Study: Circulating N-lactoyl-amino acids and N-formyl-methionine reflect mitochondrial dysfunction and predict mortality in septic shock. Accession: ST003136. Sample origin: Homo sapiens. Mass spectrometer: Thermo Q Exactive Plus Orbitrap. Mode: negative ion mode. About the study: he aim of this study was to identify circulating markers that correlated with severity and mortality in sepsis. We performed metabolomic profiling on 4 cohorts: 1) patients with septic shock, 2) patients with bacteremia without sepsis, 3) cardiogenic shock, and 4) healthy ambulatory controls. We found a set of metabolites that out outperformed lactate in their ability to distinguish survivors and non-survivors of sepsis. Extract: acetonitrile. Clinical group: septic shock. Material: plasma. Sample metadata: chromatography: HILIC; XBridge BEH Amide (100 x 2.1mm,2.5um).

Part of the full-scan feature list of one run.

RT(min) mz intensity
5.26 145.014 8.2e5
5.26 497.116 7.6e5
5.26 249.024 6.5e5
5.26 328.054 6.2e5
5.26 413.107 5.5e5
5.26 435.138 4.4e5
5.26 82.954 4.2e5
5.26 278.982 3.6e5
5.26 200.986 3.1e5
5.26 191.020 2.3e5
5.26 183.029 2.1e5
5.26 189.052 2.0e5
5.26 345.069 1.5e5
5.26 372.042 1.5e5
5.26 84.951 1.2e5
5.28 154.966 1.2e6
5.28 286.135 7.6e5
5.28 266.946 5.5e5
5.28 243.146 2.8e5
5.28 96.960 2.0e5
5.28 83.764 1.6e5
5.28 81.009 1.3e5
5.28 363.130 1.2e5
5.28 335.258 1.2e5
5.28 87.020 7.1e4
5.30 139.076 2.9e5
5.30 189.003 2.8e5
5.30 363.141 1.1e5
5.30 334.846 1.1e5
5.30 244.083 8.9e4
5.30 124.040 7.6e4
5.30 92.975 7.4e4
5.30 129.092 5.9e4
5.32 333.069 1.1e6
5.32 278.057 1.1e6
5.32 209.067 9.0e5
5.32 234.008 7.2e5
5.32 239.004 4.0e5
5.32 379.057 3.9e5
5.32 316.045 2.6e5
